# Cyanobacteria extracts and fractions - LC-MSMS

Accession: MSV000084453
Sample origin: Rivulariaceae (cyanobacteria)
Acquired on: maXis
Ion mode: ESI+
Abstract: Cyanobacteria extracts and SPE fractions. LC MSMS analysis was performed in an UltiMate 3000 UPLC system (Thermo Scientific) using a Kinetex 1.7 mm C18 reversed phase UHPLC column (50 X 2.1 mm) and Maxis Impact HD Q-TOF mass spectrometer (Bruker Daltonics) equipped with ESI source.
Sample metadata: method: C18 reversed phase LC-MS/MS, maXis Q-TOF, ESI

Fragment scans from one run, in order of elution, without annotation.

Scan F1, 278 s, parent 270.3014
mz        abundance
===================
102.096   4.8
136.950   1.2
152.919   2.6
158.900   0.8
167.005   0.7
170.932   0.9
172.979   0.7
184.184   4.2
186.201   32.7
187.056   1.0
187.201   3.9
188.212   0.9
188.945   1.6
270.301   100.0

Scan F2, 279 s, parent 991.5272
mz        abundance
===================
79.990    0.7
96.997    4.5
101.027   0.8
116.989   0.7
121.073   0.9
157.027   5.0
158.029   1.1
173.114   0.8
179.058   0.7
183.116   1.4
185.023   4.9
213.018   0.8
223.151   1.4
249.080   2.3
249.165   1.0
317.159   0.8
335.172   0.7
377.183   0.8
419.161   5.0
420.157   1.0
479.221   0.8
481.312   2.5
482.314   1.1
595.338   2.2
596.340   1.2
607.273   1.4
646.316   0.8
663.328   2.6
665.345   1.2
829.448   0.8
877.494   10.9
878.500   5.0
879.510   1.3
979.012   0.8
989.511   7.2
991.531   100.0

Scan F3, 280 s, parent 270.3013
mz        abundance
===================
102.097   2.6
152.920   1.5
170.933   1.1
184.186   2.4
185.188   1.0
186.200   35.7
187.205   3.3
270.301   100.0

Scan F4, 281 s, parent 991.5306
mz        abundance
===================
96.995    2.8
101.029   0.7
157.025   2.8
161.054   0.9
185.023   1.4
199.040   0.6
223.152   0.7
249.077   0.5
289.075   0.6
419.162   7.1
420.165   1.1
481.312   4.0
482.313   1.2
595.347   3.6
596.351   1.3
663.336   1.9
664.344   0.9
833.501   0.6
877.499   12.7
878.501   6.5
879.494   1.2
880.502   0.5
988.503   1.0
989.504   0.5
991.530   100.0

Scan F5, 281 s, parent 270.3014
mz        abundance
===================
102.074   0.8
102.094   1.2
136.948   2.1
147.087   0.9
152.921   1.9
158.166   2.5
158.983   0.9
162.954   0.8
166.998   0.9
184.185   1.7
186.200   29.6
187.204   2.4
188.945   1.4
268.020   0.8
270.301   100.0

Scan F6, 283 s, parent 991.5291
mz        abundance
===================
96.996    17.3
101.029   6.7
131.005   4.6
135.092   6.4
154.958   3.2
157.026   14.6
158.031   3.4
161.108   2.8
183.118   3.3
185.022   15.3
186.024   2.6
199.035   5.0
200.049   3.1
223.152   2.9
227.035   3.9
230.141   2.6
235.061   2.7
249.079   10.7
275.182   2.6
289.078   2.8
327.187   3.3
337.156   2.7
367.196   2.8
419.159   9.1
481.309   9.8
595.338   4.6
727.786   3.4
843.422   2.8
849.502   3.0
877.498   14.6
878.498   5.5
960.527   2.7
988.523   4.8
989.514   11.6
989.996   3.6
991.529   100.0

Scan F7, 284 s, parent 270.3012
mz        abundance
===================
74.897    3.2
102.094   1.9
130.978   1.9
132.899   1.8
136.947   4.6
137.106   1.8
144.032   1.6
154.959   1.7
158.167   3.8
170.935   2.1
184.186   2.5
186.200   24.2
190.944   1.7
270.302   100.0

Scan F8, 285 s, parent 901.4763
mz        abundance
===================
95.052    6.0
96.996    22.4
101.028   34.1
102.032   8.1
123.052   17.1
125.067   8.2
129.062   6.5
131.058   8.5
135.090   6.3
147.091   9.1
155.084   17.8
157.026   47.7
158.031   6.5
161.058   11.8
163.123   6.8
183.114   12.6
185.023   23.7
195.116   6.2
205.137   7.3
223.150   18.0
233.136   7.4
249.078   15.8
249.168   10.5
337.258   7.7
359.241   7.7
481.322   14.0
573.286   5.8
595.346   5.8
751.395   6.2
751.461   9.9
787.443   19.3
789.433   7.7
800.669   7.8
801.428   5.8
865.507   14.7
901.473   100.0

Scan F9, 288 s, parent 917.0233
mz        abundance
===================
96.996    52.8
97.032    7.3
101.028   27.8
111.051   6.6
116.990   7.3
123.053   15.2
129.026   13.1
131.006   9.0
149.107   7.3
155.082   12.2
157.025   100.0
158.027   10.4
161.055   13.7
161.111   7.8
171.043   6.6
183.117   13.8
185.024   69.9
186.025   10.9
199.038   12.8
201.020   11.9
215.150   7.5
223.151   27.2
224.157   7.3
231.157   7.6
249.081   48.5
249.176   17.4
250.083   8.7
293.197   11.0
331.254   7.5
359.241   8.4
391.284   6.5
627.388   10.7
643.375   7.7
693.426   6.7
914.497   6.9
915.486   11.2

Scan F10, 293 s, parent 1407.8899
mz        abundance
===================
119.055   14.9
123.053   18.6
129.064   12.2
155.081   18.9
181.101   17.9
183.117   29.1
205.141   12.6
215.146   12.8
223.149   47.8
225.095   21.2
231.159   12.7
237.165   13.5
249.169   100.0
250.174   23.3
263.189   25.6
293.196   21.3
305.236   21.7
333.194   15.6
337.262   25.6
359.248   23.4
391.277   32.8
427.312   12.5
497.330   17.9
511.348   13.7
515.335   22.3
529.351   14.9
533.346   13.1
547.363   37.4
548.361   17.1
565.371   26.4
579.391   13.5
597.398   21.7
615.413   20.3
616.411   17.6
775.470   16.9
776.470   14.4

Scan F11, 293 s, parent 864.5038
mz        abundance
===================
71.014    13.6
87.011    20.5
95.017    12.1
96.996    17.6
97.034    19.3
99.048    13.9
101.028   95.2
115.046   15.5
123.051   22.4
129.028   33.8
143.043   14.7
155.081   15.0
157.026   17.5
161.059   28.4
167.048   16.4
183.116   72.4
185.022   19.1
187.129   12.2
205.138   13.1
207.085   17.5
215.146   23.1
223.152   50.7
225.096   22.4
231.157   21.2
245.171   13.6
249.169   100.0
250.174   17.5
251.182   15.4
293.198   13.5
305.236   12.0
341.240   14.3
359.250   27.2
479.312   15.7
497.319   15.5
515.327   12.8
565.373   29.7

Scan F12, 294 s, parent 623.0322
mz        abundance
===================
125.964   3.5
269.923   3.5
289.929   5.0
331.944   9.6
351.950   6.1
353.946   4.4
373.956   3.5
393.963   17.1
395.959   4.2
413.971   10.4
415.967   9.3
455.984   16.0
457.978   6.1
475.989   19.1
477.985   28.9
540.004   78.9
541.006   9.3
558.016   24.4
623.031   100.0

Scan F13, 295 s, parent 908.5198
mz        abundance
===================
68.997    7.7
95.055    8.9
96.997    54.5
101.029   27.1
111.020   7.8
121.071   9.7
123.052   13.8
129.028   32.9
143.043   15.8
145.074   8.7
147.092   19.2
155.081   12.2
157.025   98.8
158.028   15.6
161.056   19.3
179.122   9.7
183.115   21.4
185.023   100.0
187.127   13.1
199.040   19.7
219.160   8.9
223.152   36.9
224.154   8.4
249.081   80.0
249.170   26.4
250.084   11.0
250.171   11.2
279.221   8.3
305.234   10.4
337.264   10.5
341.240   9.2
462.326   9.4
577.352   7.5
645.390   7.7
799.449   7.9
905.507   10.1

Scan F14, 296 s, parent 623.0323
mz        abundance
===================
269.923   3.9
289.931   4.5
331.944   9.6
351.952   6.1
353.947   4.7
393.963   19.8
413.970   11.6
415.965   9.0
455.982   15.7
457.980   5.1
475.990   21.3
477.985   31.8
478.986   4.0
540.005   81.9
541.006   8.6
558.014   23.9
623.033   100.0

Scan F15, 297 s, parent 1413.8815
mz        abundance
===================
129.028   2.3
155.082   2.4
156.084   2.5
157.024   3.0
159.094   3.2
193.136   2.5
205.142   2.9
223.151   5.6
224.150   2.6
225.140   2.7
249.082   2.1
249.183   2.1
265.196   1.9
267.217   3.3
299.221   2.6
343.229   2.0
359.243   2.2
373.215   2.0
373.264   2.0
375.257   2.5
417.237   2.5
421.281   2.0
473.294   1.9
497.321   2.0
579.350   3.3
623.378   2.3
740.444   2.0
833.479   3.0
1409.891  4.0
1410.797  2.4
1410.879  8.5
1411.879  34.8
1413.879  100.0

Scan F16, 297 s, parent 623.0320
mz        abundance
===================
269.921   3.8
289.930   5.9
290.914   3.7
331.943   9.9
351.952   7.1
373.955   4.0
393.963   18.4
413.970   12.7
415.967   11.2
455.982   16.0
457.978   5.2
475.989   18.3
477.986   31.1
478.980   4.1
540.004   82.5
541.007   10.0
558.015   25.8
623.032   100.0

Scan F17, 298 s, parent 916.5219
mz        abundance
===================
96.996    47.8
101.028   22.2
111.049   6.7
116.988   9.5
123.054   11.4
129.028   10.2
131.008   6.4
139.012   6.1
143.044   10.5
157.025   100.0
158.027   9.5
161.058   15.5
161.110   6.8
173.114   6.5
181.101   6.5
183.116   22.8
185.024   90.3
186.025   6.4
191.124   8.4
199.040   18.5
223.151   17.9
249.082   49.7
249.170   25.6
305.237   5.5
337.269   9.2
341.236   6.1
359.250   9.6
577.345   6.9
595.360   8.9
791.450   8.1
791.964   5.9
868.993   5.7
875.007   6.9
913.498   7.6
914.509   11.6
915.001   6.0

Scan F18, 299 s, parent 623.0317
mz        abundance
===================
269.922   3.4
289.930   5.6
331.944   8.7
351.951   5.5
373.958   3.7
393.963   16.5
413.970   10.8
415.966   11.0
455.983   15.6
457.980   4.5
475.990   17.6
477.985   29.1
540.005   78.4
541.007   9.5
558.015   23.2
559.018   3.4
623.032   100.0

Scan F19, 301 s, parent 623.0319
mz        abundance
===================
269.923   5.2
289.931   5.8
331.943   12.2
333.939   4.2
351.952   7.3
353.947   4.0
393.963   21.8
413.970   12.1
415.965   9.9
455.983   16.2
457.981   4.5
475.991   20.4
477.986   34.1
478.986   4.2
540.005   84.2
541.006   10.2
558.016   27.4
559.017   4.3
623.032   100.0

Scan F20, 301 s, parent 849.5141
mz        abundance
===================
95.016    9.9
96.995    12.9
101.028   54.2
123.052   31.8
129.027   10.4
137.070   11.6
143.045   19.5
145.074   15.1
155.083   20.0
157.025   14.7
161.057   31.1
161.109   14.7
181.101   13.8
183.116   81.8
184.119   10.2
187.127   17.9
195.116   10.3
205.139   17.6
213.145   11.1
215.146   22.8
223.152   44.9
231.155   17.7
247.154   16.9
249.169   100.0
250.171   36.5
275.189   12.0
281.201   10.1
291.183   11.2
293.200   21.0
303.217   10.0
315.219   12.1
341.236   10.2
359.245   15.7
391.280   15.3
443.310   10.0
461.322   16.0

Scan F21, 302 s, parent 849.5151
mz        abundance
===================
96.996    19.0
101.028   75.5
121.073   11.7
123.052   24.2
129.027   19.2
143.044   18.3
145.075   10.2
147.090   12.9
149.106   10.4
155.082   18.1
159.094   11.5
161.056   28.1
161.108   9.7
163.089   15.2
165.103   9.6
179.122   11.7
181.101   19.3
183.116   74.7
187.128   10.4
191.123   9.9
205.139   13.8
215.145   21.3
223.152   42.7
231.155   15.3
247.154   14.7
249.169   100.0
250.172   16.7
293.199   13.0
305.234   14.0
331.253   9.9
337.262   9.7
359.249   24.4
360.255   10.9
377.260   11.4
411.283   13.7
461.320   15.5

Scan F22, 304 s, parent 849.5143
mz        abundance
===================
96.997    22.8
99.050    13.2
101.028   78.4
107.055   14.1
123.052   28.9
129.027   33.5
133.074   14.5
135.091   19.8
139.089   18.4
149.107   14.9
155.083   23.5
157.026   20.2
161.056   26.1
163.087   21.8
165.101   15.3
175.087   13.2
175.127   16.0
181.100   16.5
183.116   85.1
184.121   13.3
205.141   19.3
215.149   21.9
223.150   58.1
231.159   15.0
249.169   100.0
250.174   13.1
263.185   15.7
273.173   15.6
293.198   20.0
297.230   14.3
359.249   26.3
411.282   17.2
429.294   18.5
443.309   14.1
455.315   14.5
461.318   28.0

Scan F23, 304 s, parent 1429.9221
mz        abundance
===================
157.027   0.9
168.050   0.9
179.086   0.8
185.021   1.0
191.125   0.8
205.106   0.7
209.094   0.9
215.148   1.0
223.151   3.4
224.162   1.0
249.088   0.9
249.170   1.0
371.157   0.7
435.216   0.8
439.300   0.7
461.334   0.7
495.325   0.8
497.335   0.8
500.202   0.8
596.368   0.7
707.433   0.8
725.440   0.8
726.445   0.8
743.459   0.8
760.474   0.8
927.504   0.7
1113.472  0.7
1146.718  0.7
1237.473  0.7
1425.892  9.4
1426.899  18.8
1427.907  34.9
1429.923  100.0

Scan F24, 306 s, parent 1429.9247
mz        abundance
===================
157.024   1.9
223.149   4.4
249.079   1.5
249.165   1.7
263.186   1.7
503.230   1.5
637.418   1.4
709.446   1.9
1425.887  14.5
1426.781  2.4
1426.900  35.3
1427.910  70.1
1429.925  100.0

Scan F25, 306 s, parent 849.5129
mz        abundance
===================
96.996    44.9
101.029   100.0
115.045   15.2
123.050   33.1
125.068   13.8
129.026   20.9
135.089   15.2
139.087   28.1
155.081   24.2
157.026   28.4
161.058   39.4
165.104   17.4
171.094   16.0
177.106   14.3
181.099   22.7
183.116   96.6
185.022   25.4
213.145   16.4
215.143   15.8
223.149   67.0
231.159   20.6
249.168   70.7
250.171   13.9
267.178   14.0
273.172   14.3
293.201   20.9
299.214   18.3
305.233   20.5
315.221   17.0
359.250   19.3
391.278   14.1
411.286   14.6
429.294   19.3
443.307   20.1
461.323   23.5
847.464   14.9

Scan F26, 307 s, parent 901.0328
mz        abundance
===================
96.996    58.6
98.000    4.8
101.028   20.5
111.013   4.7
116.989   8.2
121.073   4.8
123.052   7.3
129.027   10.0
131.007   9.3
139.012   6.8
139.085   4.2
143.045   5.0
147.092   6.2
155.082   12.2
157.025   100.0
158.028   8.9
161.057   13.6
181.099   6.2
183.116   11.4
185.023   75.1
186.025   9.7
191.122   5.7
199.041   14.2
223.152   18.4
224.156   5.1
249.080   56.9
249.170   20.7
250.086   4.9
250.173   4.2
293.196   8.7
307.212   4.4
341.240   5.3
359.251   7.0
391.279   5.5
411.281   5.1
443.312   7.1

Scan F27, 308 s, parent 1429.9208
mz        abundance
===================
157.024   3.4
223.153   4.2
263.188   2.6
1425.893  16.9
1426.891  35.9
1427.910  96.0
1429.922  100.0

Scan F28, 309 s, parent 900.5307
mz        abundance
===================
93.037    5.1
96.997    53.8
101.028   25.5
116.989   9.3
121.074   5.8
123.052   12.9
125.067   7.1
129.027   14.5
131.007   7.1
139.012   7.0
147.092   4.7
155.082   6.9
157.025   100.0
158.029   5.6
161.057   17.7
163.088   5.1
183.116   19.2
185.023   64.9
186.027   6.1
199.041   20.1
205.140   6.1
215.143   7.0
223.152   19.7
224.154   5.0
247.153   6.1
249.081   48.6
249.168   22.5
250.084   4.8
293.200   6.5
305.235   4.8
341.239   5.6
359.248   5.4
411.283   8.6
443.312   8.6
461.322   9.5
493.351   5.1

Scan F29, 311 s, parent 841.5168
mz        abundance
===================
96.997    17.2
101.028   49.8
123.052   35.1
129.027   24.9
135.092   13.8
137.070   14.0
139.085   14.8
143.043   13.9
147.091   25.8
151.086   16.4
155.083   20.6
161.058   22.5
163.087   20.5
181.101   18.0
183.117   83.2
184.120   18.4
187.128   16.8
213.144   20.9
215.147   23.3
223.151   68.1
231.157   26.4
237.169   14.6
247.152   15.9
249.168   100.0
250.173   19.2
275.186   15.4
293.199   31.8
305.235   22.0
341.239   17.1
359.247   28.0
393.272   16.3
411.282   32.4
429.292   19.9
443.313   28.4
461.322   59.5
462.328   13.5

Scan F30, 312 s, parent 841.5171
mz        abundance
===================
96.996    32.6
99.013    23.2
101.028   93.6
107.055   16.3
121.073   23.1
123.053   39.9
129.027   29.9
135.091   21.1
145.074   28.7
147.092   16.1
151.087   18.3
155.082   18.5
161.057   47.0
161.109   19.6
165.104   17.6
183.117   100.0
184.121   17.6
187.127   19.8
205.138   18.6
213.145   20.2
215.145   28.3
223.151   84.8
231.157   28.2
247.152   31.9
249.168   88.8
250.174   27.0
275.189   18.0
293.199   37.6
305.238   20.3
307.215   15.9
341.238   18.5
359.250   34.8
411.283   35.3
429.295   16.7
443.312   24.8
461.322   36.1

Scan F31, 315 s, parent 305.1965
mz        abundance
===================
135.090   5.1
136.949   4.8
137.068   5.9
147.093   6.1
152.917   9.7
164.948   6.5
170.937   5.9
173.115   5.3
188.944   5.1
204.044   5.4
225.065   6.2
303.239   4.6
305.197   100.0

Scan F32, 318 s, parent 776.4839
mz        abundance
===================
95.018    15.4
96.997    16.5
101.028   91.3
105.039   11.7
107.056   13.0
123.051   29.1
135.090   13.0
137.067   17.8
139.088   13.5
145.076   17.7
147.091   24.1
149.107   16.4
155.081   23.1
161.059   25.2
171.093   11.7
177.106   11.9
181.098   16.4
183.116   59.6
187.126   16.3
205.140   32.9
213.145   18.0
215.148   15.2
223.151   48.1
231.158   14.3
237.167   14.0
247.155   18.8
249.169   100.0
250.173   30.8
293.197   12.1
337.259   11.7
341.233   14.6
359.251   27.3
411.280   23.0
443.316   13.6
461.320   15.5
752.447   12.2

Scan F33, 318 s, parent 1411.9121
mz        abundance
===================
96.995    0.7
119.055   0.7
155.082   0.8
157.024   1.2
161.111   0.9
163.088   0.9
173.111   0.8
183.116   1.0
185.024   1.7
223.148   1.9
224.153   1.3
249.081   1.8
249.166   1.5
263.109   0.7
279.218   1.1
281.192   0.6
293.203   0.9
307.221   0.7
315.157   0.8
317.190   0.7
321.232   0.7
415.232   0.8
466.325   0.7
495.337   1.0
535.361   0.9
597.378   0.8
681.440   0.7
697.455   0.7
709.444   1.8
725.437   0.9
924.044   0.7
1393.878  0.7
1407.879  3.8
1408.875  6.1
1409.883  16.6
1411.910  100.0

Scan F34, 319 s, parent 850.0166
mz        abundance
===================
96.996    21.7
99.013    12.8
101.028   83.6
123.053   22.1
129.027   26.7
129.064   13.7
135.090   15.4
143.044   12.2
147.092   12.7
155.083   17.8
157.026   18.4
159.094   13.5
161.056   43.8
163.088   13.1
179.121   10.8
181.101   19.0
183.116   63.9
191.124   13.7
201.144   10.7
211.041   16.7
213.143   14.0
215.145   18.2
223.152   48.5
231.158   17.9
247.151   13.9
249.169   100.0
250.174   17.5
275.185   12.3
293.197   14.0
305.234   11.4
341.237   13.2
359.249   22.8
377.260   11.6
411.279   14.5
429.294   13.5
461.322   17.4

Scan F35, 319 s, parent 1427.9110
mz        abundance
===================
96.997    0.7
223.152   0.9
685.420   0.7
709.454   0.8
713.436   0.6
869.519   0.7
897.528   0.9
899.543   1.6
900.556   0.9
1237.825  0.7
1238.836  0.7
1423.882  3.2
1424.884  6.3
1425.891  28.6
1427.913  100.0

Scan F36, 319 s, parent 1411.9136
mz        abundance
===================
96.996    0.8
129.026   1.1
155.082   1.4
183.121   0.7
191.119   1.2
203.123   0.8
209.134   0.8
215.146   0.8
223.149   3.9
224.160   0.8
229.178   0.7
249.167   1.8
250.177   0.9
257.170   0.9
263.186   1.9
267.212   0.8
281.196   1.0
289.205   0.8
293.198   1.0
305.234   1.3
315.127   0.7
323.139   1.0
443.312   1.1
525.319   0.9
595.355   0.7
602.413   0.8
629.404   1.2
651.425   0.7
679.436   1.0
709.441   1.3
725.453   0.9
1407.880  2.0
1408.882  6.3
1409.751  0.8
1409.886  16.3
1411.915  100.0

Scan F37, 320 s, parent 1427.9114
mz        abundance
===================
223.151   1.0
249.168   0.7
495.328   1.1
685.416   0.7
709.456   1.3
897.522   0.9
899.545   3.2
900.539   1.0
1237.826  1.0
1239.839  1.0
1423.885  2.2
1424.889  5.2
1425.898  18.6
1427.911  100.0

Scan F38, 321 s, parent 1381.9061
mz        abundance
===================
123.051   2.0
129.028   1.3
157.024   1.6
163.127   1.0
165.068   1.4
165.108   0.8
171.042   0.9
181.100   1.4
183.116   2.2
185.023   1.7
189.106   1.1
219.162   0.9
223.151   5.1
241.087   0.9
247.191   0.9
249.171   1.4
263.185   2.7
295.179   0.8
319.249   0.9
339.240   0.8
351.279   0.8
355.213   0.9
373.261   0.8
405.287   1.5
443.310   1.4
461.319   1.3
475.338   1.5
493.345   1.1
495.320   1.2
569.382   1.6
619.415   1.5
651.436   1.1
1377.871  0.9
1378.872  1.1
1379.881  6.9
1381.904  100.0

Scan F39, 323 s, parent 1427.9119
mz        abundance
===================
223.152   1.9
264.191   1.2
709.447   1.6
899.542   3.4
900.544   1.1
1423.889  4.4
1424.881  8.1
1425.893  48.0
1427.909  100.0

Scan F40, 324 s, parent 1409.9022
mz        abundance
===================
95.015    0.6
123.051   0.7
125.068   0.8
129.062   0.6
151.086   0.6
155.083   0.7
163.091   0.5
165.104   0.5
183.115   0.9
223.154   2.1
224.155   0.6
263.187   1.3
267.217   0.9
281.198   0.5
323.132   0.5
447.275   0.5
493.336   0.6
495.332   1.0
601.375   0.5
645.402   0.5
709.455   1.1
710.444   0.5
723.432   1.0
1125.666  0.9
1405.911  0.5
1406.871  0.7
1407.879  2.4
1409.901  100.0
